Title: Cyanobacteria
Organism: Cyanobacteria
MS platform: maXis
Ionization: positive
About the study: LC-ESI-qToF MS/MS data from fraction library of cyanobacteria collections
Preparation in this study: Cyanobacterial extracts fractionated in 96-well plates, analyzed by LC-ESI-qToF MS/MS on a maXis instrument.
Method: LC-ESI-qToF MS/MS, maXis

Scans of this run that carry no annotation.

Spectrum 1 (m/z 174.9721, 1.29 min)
116.0044 ... 100,
106.9997 ... 49,
97.9942 ... 38,
137.0006 ... 38,
146.0056 ... 36,
174.9737 ... 29,
156.9634 ... 20,
147.0054 ... 19,
117.0047 ... 13,
140.9590 ... 11

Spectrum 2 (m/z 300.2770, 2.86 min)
300.2777 ... 100,
140.1428 ... 13,
264.2314 ... 9,
162.9753 ... 6,
223.0943 ... 6,
182.0979 ... 5,
135.0801 ... 4,
227.0443 ... 4,
193.1183 ... 4,
208.0785 ... 4

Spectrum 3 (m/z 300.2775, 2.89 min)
300.2778 ... 100,
140.1415 ... 8,
162.9686 ... 5,
264.2419 ... 4,
223.0977 ... 3,
207.0805 ... 3,
257.2449 ... 3,
259.0770 ... 3,
183.9071 ... 3,
220.9340 ... 3

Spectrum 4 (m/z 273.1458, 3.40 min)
273.1458 ... 100,
271.1886 ... 28,
255.1359 ... 13,
213.0718 ... 10,
172.9915 ... 10,
133.0635 ... 9,
180.9821 ... 9,
184.0582 ... 9,
230.9019 ... 9,
177.0384 ... 8

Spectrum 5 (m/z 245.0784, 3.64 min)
245.0769 ... 100,
203.1061 ... 16,
243.1413 ... 14,
182.0796 ... 12,
168.8130 ... 10,
218.9572 ... 10,
155.0534 ... 9,
221.1156 ... 9,
209.0958 ... 9,
48.9570 ... 8

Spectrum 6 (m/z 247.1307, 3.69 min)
247.1296 ... 100,
245.0792 ... 13,
168.9863 ... 11,
150.0388 ... 8,
171.9434 ... 8,
187.0023 ... 8,
162.9711 ... 7,
245.1273 ... 7,
205.1174 ... 7,
202.9256 ... 7

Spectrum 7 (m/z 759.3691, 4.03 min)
437.1912 ... 100,
438.1971 ... 46,
439.1968 ... 12,
474.8290 ... 7,
652.2241 ... 6,
438.8972 ... 6,
211.1037 ... 5,
454.1592 ... 5,
472.8058 ... 5,
332.8428 ... 5

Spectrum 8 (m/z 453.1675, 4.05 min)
453.1654 ... 100,
223.0904 ... 7,
375.2132 ... 7,
122.0535 ... 6,
185.1287 ... 6,
229.1297 ... 6,
279.8748 ... 6,
451.2324 ... 5,
142.0728 ... 5,
379.1809 ... 5

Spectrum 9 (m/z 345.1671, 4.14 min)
345.1663 ... 100,
153.0546 ... 17,
269.0698 ... 10,
253.9348 ... 9,
205.2282 ... 9,
314.8638 ... 9,
277.1345 ... 9,
278.8967 ... 8,
305.2371 ... 8,
274.0617 ... 8

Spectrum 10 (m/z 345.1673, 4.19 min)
345.1680 ... 100,
182.0685 ... 4,
307.0875 ... 4,
276.1060 ... 4,
192.1075 ... 4,
243.0961 ... 4,
274.9498 ... 3,
109.1010 ... 3,
191.1016 ... 3,
207.1323 ... 3

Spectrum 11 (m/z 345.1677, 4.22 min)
345.1669 ... 100,
334.0934 ... 5,
302.9854 ... 5,
281.1989 ... 4,
130.8960 ... 4,
149.0654 ... 4,
248.9522 ... 4,
269.1195 ... 4,
147.0891 ... 4,
185.0939 ... 4

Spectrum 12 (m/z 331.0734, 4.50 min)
329.0725 ... 100,
331.0719 ... 90,
329.1767 ... 14,
231.1432 ... 14,
213.1309 ... 13,
225.1346 ... 8,
122.1108 ... 8,
289.9735 ... 8,
291.1643 ... 8,
315.1927 ... 8
